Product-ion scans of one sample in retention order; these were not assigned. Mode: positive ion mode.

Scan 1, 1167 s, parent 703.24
strong (>30%): 671.4007 658.8150 685.4227 670.4782 626.7666 684.5193 644.7096 575.4744 667.0989
medium (5-30%): 686.5704 631.1227 489.3621 511.1881 665.1332 656.0301 645.4413 642.4743 639.6981 557.4117 491.4316 673.6163 443.4230 643.4117 530.6584 379.1694 641.4823 349.1270 615.2097

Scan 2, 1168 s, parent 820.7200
strong (>30%): 791.0595 803.5727 789.3809 692.5527 783.3391 805.8098 788.4368 736.2803 777.2736 744.0292 800.3583 804.6526 449.4375 802.3785 759.3820 761.5984 606.3130
medium (5-30%): 776.4966 781.8341 798.5272 620.5963 739.7453 712.5585 760.7281 607.5309 756.2514 728.3441 611.4189

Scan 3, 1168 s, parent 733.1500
strong (>30%): 700.5190 715.4666 714.4960 701.5045 688.6615 656.2888 521.4305
medium (5-30%): 617.3973 614.3741 604.6026 587.4892 660.5851 694.2960 689.7013 642.2776 519.7525 697.4677 716.5540 708.0278 657.3107 599.6154 681.1152 717.2238 695.3477 419.3502 413.4476 605.5784 585.4792

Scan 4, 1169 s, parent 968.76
strong (>30%): 936.4037 891.8855 756.2341 945.9021 573.9816 909.7787
medium (5-30%): 958.4189 932.3641 952.1150 907.7695 872.2565 946.8701 873.1339 950.3544 738.6534 796.6568 896.0441 881.6170 889.5921 754.5981 893.9151 518.5305 548.9257 763.5667 662.6192 540.6215 502.3026 951.3225

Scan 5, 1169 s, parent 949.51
strong (>30%): 917.6232 927.6937 875.7672 891.6008
medium (5-30%): 792.8446 431.4037 808.2354 893.6395 910.9036 911.6472 848.0818 889.2762 816.7601 940.5258 512.1357 904.6107 906.7231 805.6900 821.6690 836.4504 797.2540 812.4553 855.0518 759.0176 738.8146 810.1689 862.8278 710.5421

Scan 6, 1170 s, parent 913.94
strong (>30%): 881.4803 875.8704 836.8967 877.7628 895.6233 828.6096 897.4886 896.4876 869.5541 723.5329 579.4070
medium (5-30%): 785.3926 854.6142 543.4673 641.4987 834.8464 853.5195 806.4287 807.5926 519.3245 665.3978 833.8418 891.6161 878.4608 649.1691 892.3592 837.6422 866.3024

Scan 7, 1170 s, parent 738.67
strong (>30%): 706.4190 707.3638 721.4554 720.3776 674.3170 679.5348 702.2835 688.3649
medium (5-30%): 728.9290 484.7532 665.3891 694.4321 611.2361 685.1918 717.1026 678.6650 658.4329 664.5373 647.5458 693.4257 578.4227 695.1407 515.3528 620.3207 525.3161 666.4670 532.0231 586.5557

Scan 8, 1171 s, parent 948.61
strong (>30%): 861.6500 915.8442 872.2426 884.2087 856.8482 847.5418 775.1401 910.1635 834.2375 904.2845 930.9182 916.8301 800.2133 843.1942 812.1050 905.5959
medium (5-30%): 727.6637 913.6200 862.6472 821.4709 683.4760 748.4194 845.5187 726.6672 891.6016 595.5452 902.8622 672.5475

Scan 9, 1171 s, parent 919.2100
strong (>30%): 886.5727 900.7080 822.9698 902.7234 909.7190 887.5059 737.3884 773.5092 842.9896 791.6957 767.4414 601.0319
medium (5-30%): 883.6551 775.3536 862.7237 889.8137 901.5732 865.2368 845.7797 784.3347 742.4493 726.4869 888.3713 740.3781 814.5845 801.7351 533.5806 876.7385

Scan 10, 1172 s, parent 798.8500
strong (>30%): 767.4346 766.4401 754.7844 722.4341
medium (5-30%): 671.5637 734.6223 781.4352 736.6060 780.3814 755.7812 783.0294 749.7822 744.3335 586.2098 686.8312 713.3856 595.3287 718.4958 472.0764 602.4116 407.4615 653.3451 439.4384 661.4555 638.6684 676.6762 695.4265 696.5630

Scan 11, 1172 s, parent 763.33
strong (>30%): 731.3934 745.5438 719.2747 730.4316 704.8087 718.1577 660.8168
medium (5-30%): 635.4240 744.6845 702.6135 705.6091 727.4064 601.6752 703.7402 746.9589 732.2081 733.5256 683.1924 573.4949 701.1577 677.3847 686.7594 683.8754 734.9502 631.3611 551.1864 698.9045 637.4824

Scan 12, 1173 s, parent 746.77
strong (>30%): 729.4482 715.4946 714.6354 703.8035 702.5119 671.2668 670.0079 728.5546 619.6312 737.4639 645.5319 534.2260
medium (5-30%): 622.8384 683.5352 711.7953 618.4625 739.3991 689.7452 687.7220 519.4569 673.2866 716.4812 732.3878 666.5692 713.2529 658.4626 575.4405 460.8694

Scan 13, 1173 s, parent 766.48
strong (>30%): 734.5801 750.8565 754.9572 745.5982 757.6867 733.5694 748.2735 735.4493 690.2281 554.4304 727.9496 684.0944 730.8346 722.3747 720.0179 736.5447
medium (5-30%): 723.3012 640.5073 742.0097 600.5643 431.3113 706.3521 758.6546 471.4438 657.1055 631.7730 687.5768 537.2870

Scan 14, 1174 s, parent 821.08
strong (>30%): 789.4692 788.4787 802.6094 803.3566 774.8425 762.5612 717.7853
medium (5-30%): 705.3725 761.5157 430.2192 806.1060 629.4722 732.7675 738.3268 747.4151 804.3734 811.4432 579.5496 714.1385 634.6782 785.6675 783.3404 733.8843 493.4080 388.1241 585.4619 536.3242 557.2745

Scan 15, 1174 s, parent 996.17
strong (>30%): 967.5110 949.7903 970.1390 865.3011 963.5439 782.2805 894.9282 627.9443 593.4460 936.8828 867.7258 779.2854 941.3833 987.5392 907.6965 879.4862 922.5573 498.3232 951.6222 868.5571 985.2256 977.6699
medium (5-30%): 635.2769 547.2806 479.1030 915.7395 561.2830 766.7045

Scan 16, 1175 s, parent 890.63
strong (>30%): 881.7758 873.9000 858.5047 872.9518 875.6217 512.4462
medium (5-30%): 860.0423 840.2144 831.4557 876.5297 837.0319 703.6711 854.5991 694.9964 813.9143 846.3959 874.6113 817.8077 660.9271 700.4175 697.4644 830.0073 566.0961 589.3311 620.8535 536.5686 826.2668 754.5827

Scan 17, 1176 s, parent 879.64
strong (>30%): 847.3902 861.6198 653.3339 819.6014 817.3239
medium (5-30%): 773.2953 854.6680 579.1820 554.4097 665.3733 815.9976 760.0406 667.0157 843.3077 863.1323 778.2355 755.8638 763.1133 803.2099 859.6833 724.2685 835.4708 868.4260 805.6558 820.5594 680.6098 531.4335 831.9048

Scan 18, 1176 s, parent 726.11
strong (>30%): 693.3317 707.4293 335.2850 694.3638 413.4271 681.4783 703.7003 597.5906 682.6307 690.2544 708.4366
medium (5-30%): 709.5047 716.5602 666.2964 670.5652 535.1762 630.9169 514.5787 695.0295 667.4902 718.7621 307.3470 598.3188 512.2020 665.4673 649.5386 650.2174 381.2046

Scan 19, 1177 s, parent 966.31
strong (>30%): 947.7645 936.5978 941.2825 908.3615 889.7797 934.3521 948.5207 957.0740 617.4291 922.4100 871.0369 798.7504 923.5215 951.6398 909.6690 724.6161 929.5971 921.6747 837.7624 850.0991 744.1963 802.6622 571.3768 808.8475 599.4197 555.3185 625.5836 817.3580

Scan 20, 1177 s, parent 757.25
strong (>30%): 725.6234 713.2945 724.1094 727.6501 739.4654 724.8495 693.1545 735.4887 672.3475 741.4097 680.8983
medium (5-30%): 545.3320 667.3036 642.4258 721.4916 738.5669 671.4498 543.3483 603.1320 720.4669 677.5759 706.5430 585.3757 745.6008 695.5682 483.2344 740.4564 655.7366

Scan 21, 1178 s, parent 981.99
strong (>30%): 963.5251 905.1517 949.5000 854.9086 901.7749 951.5566 851.1555 767.3583 897.5758 821.9874 934.2087
medium (5-30%): 766.7487 591.5522 969.8672 943.5950 891.6161 973.4025 843.1531 914.5125 641.1072 940.9698 860.4679 561.3947 585.2461 761.8338 747.6035 836.5406 732.5538

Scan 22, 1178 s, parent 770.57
strong (>30%): 738.5792 752.4931 726.4626 694.0092 643.3171 642.3680 573.0554 618.9504 734.7348 514.1730 761.7448 741.0042 586.2462 657.5129 547.9112 739.6436
medium (5-30%): 515.1403 753.2125 697.2820 551.4139 709.3002 698.5606 685.7187 733.4368 549.1611 675.0853 723.1227 463.4111

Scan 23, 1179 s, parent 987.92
strong (>30%): 891.7988 955.5715 972.6057 871.8251 952.1018 923.7467 969.0186 956.3796 937.1283 935.7869 934.8876 842.2485 957.2400 797.2474 949.8599 838.6511 761.3270 925.9890 927.5840 969.8242 439.2695 845.3199
medium (5-30%): 932.5002 775.4648 928.9060 821.7759 537.4951 905.5070

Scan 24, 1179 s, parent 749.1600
strong (>30%): 717.4175 731.5504 730.7437 690.6188 688.7377 713.3940 716.4787 733.0290 615.2263 727.2632 603.4808 621.5447 644.0449 704.8414 645.3597
medium (5-30%): 589.2607 675.8240 625.4185 705.6214 532.2803 684.9794 729.2372 591.0059 673.1268 711.5142 689.4579 537.0712 620.3423

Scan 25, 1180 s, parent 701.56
strong (>30%): 669.4207 683.4280 657.4194 684.6749 625.0837 670.2889 573.3254 665.4408 566.9878 662.9847 624.0493
medium (5-30%): 658.5867 642.7077 489.1102 656.7127 643.5943 487.0283 565.3643 685.6035 641.3718 638.1508 509.4180 607.2590 627.5987 415.3300 610.1348 671.4289 332.1029

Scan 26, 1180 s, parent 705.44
strong (>30%): 673.3862 687.4866 661.4974 645.5901 629.1252 646.7937 660.7285 577.4935
medium (5-30%): 674.4086 667.1824 585.4909 515.2106 675.3982 644.4886 632.1460 688.7479 631.3724 497.2585 569.3347 419.2199 609.7798 697.3792 602.7986 489.4689 598.1463 672.4429 643.4831 616.9977

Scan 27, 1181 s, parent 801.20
strong (>30%): 768.4673 769.3938 738.0750 587.3768 741.3078 782.6337 783.4885 784.6371 673.4738 757.4280 762.7695 756.5794 589.4849
medium (5-30%): 588.7571 764.4957 727.3916 695.1757 713.1605 742.5902 495.1543 763.7888 687.5727 697.0028 531.4199 743.8561 609.4319 772.4899 558.4901

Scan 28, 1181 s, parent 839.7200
strong (>30%): 822.6169 807.4971 781.8699 821.6391 803.5744
medium (5-30%): 780.8835 762.5518 824.2078 808.2192 720.1431 767.4534 626.6766 711.1791 625.4593 801.2744 712.0499 773.9601 804.5294 806.3264 449.4332 810.7728 581.5327 830.5036 748.1938 775.2825 620.2630 794.7538 565.3070

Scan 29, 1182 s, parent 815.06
strong (>30%): 783.4031 796.5949 729.6623 743.1116 747.3910 782.7175 727.4627
medium (5-30%): 622.9510 755.6276 686.4225 754.4814 685.3346 786.5575 775.7030 696.6428 793.9491 771.6989 798.9856 797.5482 770.4854 799.6708 689.6606 751.7841 603.3513 601.2781 785.5345 763.8477 673.2807

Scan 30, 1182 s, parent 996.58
strong (>30%): 963.8042 784.0077 932.7920 895.1960 952.6638 936.7037 978.4817 980.4038 802.8785 834.1667 967.5110 775.3262 790.2839 773.6039
medium (5-30%): 960.7905 569.4700 959.5017 413.0307 698.3989 953.3354 747.5906 796.7423 570.8036 943.5649 679.4236 922.6624 779.5442 911.6509

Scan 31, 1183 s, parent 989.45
strong (>30%): 957.5712 913.1353 953.7097 925.4895 898.3627 956.8131 810.2230 930.6649 970.2327 922.1223 908.2450 929.6787 975.2209 964.6382 483.4043 978.0034 971.3916
medium (5-30%): 861.2798 836.7566 792.4803 942.8704 771.3718 951.0767 757.4713 944.6846 465.4268 558.2338 867.8271

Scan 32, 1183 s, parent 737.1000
strong (>30%): 705.4822 719.5582 704.4155 714.4996 677.4538
medium (5-30%): 692.6960 673.2216 679.4877 661.2896 627.0593 672.2866 693.4824 662.6065 718.3651 545.2991 609.5834 701.6033 605.8707 676.4184 648.3456 448.4890 633.2618 687.5347 721.2062 523.3310 700.7034 549.3677 468.2274

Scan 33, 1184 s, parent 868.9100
strong (>30%): 809.4516 836.4886 850.4517 833.5139 749.8078 825.8797 851.5190 764.2343 683.6649 837.4687 740.5762 387.4379 638.2135 734.5196 678.6341 573.4431 513.5397
medium (5-30%): 707.3976 815.3045 853.1144 443.3953 654.4319 674.2026 335.2535 594.1993 705.3917 653.5457 755.9142

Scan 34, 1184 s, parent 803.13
strong (>30%): 771.5150 785.4932 784.5155 675.4986 767.5521
medium (5-30%): 745.2812 739.8728 770.2393 792.0849 758.6931 691.4114 743.5544 723.6481 759.7506 729.9357 786.2715 588.7225 766.2296 747.0219 773.2430 674.4372 753.4634 739.2397 786.9498 411.2906 701.4149 742.5153 640.6420

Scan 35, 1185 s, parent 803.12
strong (>30%): 784.5049 785.5112 771.6237 788.4191 674.6620 775.4805 767.5215 613.3867 725.9083
medium (5-30%): 759.5540 766.6462 727.0635 764.8071 772.7846 539.4985 675.4435 770.6710 739.2792 720.5475 740.4769 716.2484 654.7864 721.8413 645.4193 743.1089 589.4057 777.4776 559.2568

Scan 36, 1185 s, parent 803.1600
strong (>30%): 770.6364 771.5662 759.4894 785.4136 611.5607 784.6006 675.3944 767.3990 781.2548 591.1385 382.1880 786.9008 673.6982 742.0543 773.6418 595.5334
medium (5-30%): 758.8430 412.2897 613.1238 797.0692 745.2919 741.1890 668.5884 377.3164 650.3287 588.7807 716.6368 769.7102

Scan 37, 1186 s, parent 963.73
strong (>30%): 931.1535 899.5117 887.0564 751.3040 903.6635 953.9112 920.2684
medium (5-30%): 835.6099 932.0383 925.8419 499.3811 890.5557 947.5314 869.5768 477.2480 574.3723 691.9052 916.0059 682.8337 452.0842 750.0779 647.2452 845.1008 945.2513 803.2152 740.3940 771.4710 853.4631

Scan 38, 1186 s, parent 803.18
strong (>30%): 771.5717 758.6903 784.9235 770.4758 699.2394 759.5023 745.6249 590.8002 726.6152 589.1540 743.4311 767.4688 591.5125
medium (5-30%): 785.8030 739.7501 674.4158 793.9017 773.7502 675.6082 781.3099 613.6630 644.3085 623.1277 464.6622 595.4009 411.3171 633.5923 661.0377

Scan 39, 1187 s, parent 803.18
strong (>30%): 771.5556 785.7520 727.3530 770.4252 758.9666 675.4312 767.1726 784.2383 590.8655 754.7909 785.1366 741.4413
medium (5-30%): 699.2834 786.5141 558.4711 744.8119 788.2191 509.4706 690.0355 774.0219 501.3629 758.1764 589.0423 386.9855 728.3410 674.5689 729.4855 408.6524

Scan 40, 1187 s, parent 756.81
strong (>30%): 724.4778 738.3854 725.5128 718.5168
medium (5-30%): 712.5974 739.3189 629.3536 667.2845 721.0269 694.2305 508.3807 700.1148 611.2612 683.4875 707.2690 692.4781 747.0004 730.8527 574.4855 543.3416 719.6367 727.7120 651.1133 515.4324 740.0300 480.8360 646.5855 696.4411

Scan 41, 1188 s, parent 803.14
strong (>30%): 785.4396 784.5751 770.5660 771.5385 759.5400 729.4036 742.8091 786.5561 674.6789 764.4946
medium (5-30%): 726.7701 787.7078 772.9698 525.3960 741.4632 469.4728 613.1790 552.9150 675.6499 744.8980 589.0482 758.6778 739.7757 691.4747 721.0989 598.4160 671.4603 683.2333

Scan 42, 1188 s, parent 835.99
strong (>30%): 803.6243 804.6386 817.6628
medium (5-30%): 750.4586 668.1414 819.7930 810.6081 818.3859 708.6780 619.6153 738.9741 823.4240 677.3780 707.5782 759.3755 427.3953 771.3524 733.6183 728.6454 776.3912 791.7326 761.6785 413.4113 773.4703 571.5617 792.5999 799.5141 785.7476

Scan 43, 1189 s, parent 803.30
strong (>30%): 771.5358 758.6584 591.2040 770.5253 727.0399 766.9243 767.8010 745.0043 765.1082 787.0474 698.8603 675.8062 785.3310
medium (5-30%): 743.6301 543.1757 784.4171 714.9079 662.5931 753.6024 659.5815 636.6894 656.6979 760.4683 642.9735 773.3857 701.3851 685.6103 683.5205

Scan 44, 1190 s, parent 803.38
strong (>30%): 771.3541 785.2565 759.5282 745.3643 727.2106
medium (5-30%): 783.7492 753.1928 786.2291 792.9662 734.5749 744.3104 675.5477 667.0800 508.1159 787.5244 466.8444 701.5958 588.9592 594.8226 707.6069 648.6816 730.2844 410.2343 615.6381 587.5203 714.4802 747.2993 774.4377

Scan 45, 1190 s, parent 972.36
strong (>30%): 939.6335 955.1761 915.1027 911.8273 843.4934 963.7861 898.0593 895.5795 953.6093
medium (5-30%): 946.2832 947.0923 940.4454 962.8257 886.5753 922.6944 935.5504 543.2866 892.8234 844.4590 913.8268 936.4681 757.7125 787.2485 852.0435 699.4714 564.1428 882.4746 804.6776

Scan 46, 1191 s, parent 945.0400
strong (>30%): 930.4913 912.5322 817.3333 776.4903 928.5662 927.0662 916.1646 913.3935
medium (5-30%): 816.6407 908.5312 900.6353 903.4337 705.3245 545.6646 881.5391 732.7943 849.0038 883.3397 934.1616 792.2800 927.7187 575.2473 895.3212 764.8250 698.4553 811.4626 730.8981 636.9114

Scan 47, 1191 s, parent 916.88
strong (>30%): 895.0983 884.7066 867.3267 898.6537 885.5588 758.4929 788.5064
medium (5-30%): 858.2673 872.9059 789.5240 704.8889 906.8935 903.2929 631.3110 785.3537 737.4841 888.0300 799.0923 869.2019 787.0961 770.0071 841.2758 491.2455 695.5749 584.3172 759.9827 522.4759 659.7047

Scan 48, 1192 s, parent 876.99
strong (>30%): 845.3842 859.5690 813.2026 861.9634 757.4020 833.6559
medium (5-30%): 805.2817 663.3165 853.3677 858.4498 756.5775 817.4141 485.2691 818.6495 341.2847 619.1880 745.5535 861.0740 421.4470 504.3107 769.5080 847.7029 844.0762 810.6284 806.7391 624.4558 527.3845 736.4466

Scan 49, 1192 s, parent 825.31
strong (>30%): 793.5785 806.8342 749.2667 792.6409 809.7976 751.6415 613.3358 609.5253 611.3065 787.0620
medium (5-30%): 696.6514 727.5031 814.9281 796.1381 781.3099 737.5440 775.2152 717.8447 811.6105 697.4062 807.6507 767.0523 764.8134 547.2192 711.8431 750.6180 800.2415 774.0120

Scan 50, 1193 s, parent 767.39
strong (>30%): 731.1709 749.3820 735.5961 734.8715 748.6567 723.3398 639.5190 555.1067 724.2832 758.0547 717.4262 744.4632 693.4139 728.9385
medium (5-30%): 750.4001 665.2671 527.2493 687.7590 607.4944 623.6319 647.1297 606.5648 677.6972 729.6897 705.2158 751.6931 403.2326 553.4174

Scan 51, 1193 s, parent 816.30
strong (>30%): 784.5450 804.1241 783.6747 729.5712 785.8408 771.6544 604.3228 779.7805 689.3750 744.9628 798.3690 789.3850 589.2084 799.6120 772.5770 513.5378 801.5109 739.6840 601.7414
medium (5-30%): 721.3386 463.3358 605.4232 782.5861 697.4990 807.0892 641.7919 740.4355 755.7323

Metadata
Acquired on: LTQ XL
Method: LTQ XL
Run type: blank
Dataset: SIO Pierwater Marine DOM extract by PPL Resin
